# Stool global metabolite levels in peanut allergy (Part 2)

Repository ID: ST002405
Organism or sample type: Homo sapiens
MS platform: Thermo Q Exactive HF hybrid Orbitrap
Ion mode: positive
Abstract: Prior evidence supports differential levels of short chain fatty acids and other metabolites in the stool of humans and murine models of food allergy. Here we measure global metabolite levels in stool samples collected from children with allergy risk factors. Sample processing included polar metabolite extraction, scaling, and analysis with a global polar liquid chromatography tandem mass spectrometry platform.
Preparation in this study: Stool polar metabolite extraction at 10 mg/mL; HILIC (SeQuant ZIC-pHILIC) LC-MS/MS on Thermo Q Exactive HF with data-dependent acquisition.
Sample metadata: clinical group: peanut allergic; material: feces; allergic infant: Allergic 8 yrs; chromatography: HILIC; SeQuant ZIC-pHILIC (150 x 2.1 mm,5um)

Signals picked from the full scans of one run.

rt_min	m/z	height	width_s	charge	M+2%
7.94	258.207	4.4e5	15	-	-
7.94	184.097	4.1e5	13	-	-
7.94	227.129	4.0e5	14	-	-
7.94	159.076	3.6e5	27	-	-
7.94	187.080	3.3e5	10	-	-
7.94	244.117	3.2e5	16	-	-
7.94	200.092	2.8e5	11	-	-
7.94	308.135	2.8e5	10	-	-
7.94	203.103	2.5e5	25	-	-
7.94	266.125	2.4e5	13	-	-
7.94	342.200	2.4e5	4	-	-
7.94	82.066	2.0e5	13	-	-
7.94	217.155	1.8e5	6	-	-
7.94	348.175	1.4e5	16	-	-
7.97	178.108	6.3e5	12	-	-
7.97	204.140	6.1e5	12	-	-
7.97	174.077	5.5e5	8	-	-
7.97	324.111	4.3e5	11	-	-
7.97	231.169	4.0e5	17	-	-
7.97	144.983	3.4e5	21	-	-
7.97	438.177	2.8e5	8	1	-
7.97	192.123	2.3e5	17	-	-
7.97	131.770	2.2e5	14	-	-
7.97	262.128	2.2e5	10	-	-
7.97	214.072	2.1e5	4	-	-
7.97	234.096	2.0e5	8	-	-
7.97	164.092	2.0e5	14	-	-
7.97	287.124	1.9e5	7	-	-
7.97	132.435	1.9e5	13	-	-
7.99	189.086	5.2e5	12	-	-
7.99	173.129	4.7e5	9	-	-
7.99	138.116	3.7e5	19	-	-
7.99	131.084	3.7e5	18	-	-
7.99	522.232	3.6e5	14	-	-
7.99	263.159	3.2e5	12	-	-
7.99	342.197	2.8e5	14	-	-
7.99	184.097	2.7e5	5	-	-
7.99	263.161	2.7e5	16	-	-
7.99	129.734	2.6e5	12	-	-
7.99	296.134	2.3e5	28	-	-
7.99	130.440	2.3e5	6	-	-
7.99	171.084	2.2e5	14	-	-
7.99	130.105	2.0e5	11	-	-
8.01	326.179	6.7e5	16	-	-
8.01	198.076	5.3e5	10	-	-
8.01	408.163	5.2e5	13	-	-
8.01	227.127	3.6e5	10	-	-
8.01	112.051	3.5e5	19	-	-
8.01	132.086	3.0e5	10	-	-
8.01	214.108	2.7e5	13	-	-
8.01	180.066	1.9e5	10	-	-
8.01	329.145	1.9e5	23	-	-
8.01	132.122	1.8e5	11	-	-
8.01	569.273	1.7e5	11	-	-
8.01	320.183	1.6e5	5	-	-
8.03	189.088	7.0e5	14	-	-
8.03	135.102	6.6e5	23	-	-
8.03	168.066	4.9e5	10	-	-
8.03	131.742	4.7e5	15	-	-
8.03	324.109	4.2e5	12	-	-
8.03	132.047	4.1e5	19	-	-
8.03	200.092	4.0e5	10	-	-
8.03	196.096	3.8e5	19	-	-
8.03	249.122	3.5e5	17	-	-
8.03	132.118	3.1e5	19	-	-
8.03	320.180	1.9e5	13	-	-
8.03	152.128	1.9e5	7	-	-
8.03	130.033	1.6e5	7	-	-
8.06	134.109	5.9e5	14	-	-
8.06	175.108	4.1e5	16	-	-
8.06	159.077	3.2e5	8	-	-
8.06	214.107	3.1e5	15	-	-
8.06	192.087	2.6e5	14	-	-
8.06	212.038	2.4e5	10	-	-
8.06	178.053	2.3e5	10	-	-
8.06	310.149	2.1e5	14	-	-
8.06	163.133	1.8e5	17	-	-
8.06	278.122	1.6e5	19	-	-
8.08	326.182	7.7e5	11	-	-
8.08	198.077	7.1e5	11	-	-
8.08	212.114	6.4e5	19	-	-
8.08	130.059	4.8e5	12	-	-
8.08	178.108	4.6e5	9	-	-
8.08	166.087	3.7e5	20	-	-
8.08	163.060	2.6e5	11	-	-
8.08	244.153	1.9e5	19	-	-
8.08	84.045	1.8e5	8	-	-
8.08	292.138	1.7e5	13	-	-
8.10	257.114	7.2e5	34	1	-
8.10	182.081	7.2e5	14	-	-
8.10	249.124	4.6e5	11	-	-
8.10	231.171	4.4e5	17	-	-
8.10	132.157	3.2e5	19	-	-
8.10	353.136	3.0e5	9	-	-
8.10	232.119	2.9e5	49	-	-
8.10	118.132	2.7e5	10	-	-
8.10	243.097	2.5e5	9	-	-
8.10	422.274	2.1e5	10	-	-
8.10	292.140	2.0e5	7	-	-
8.10	308.207	2.0e5	6	-	-
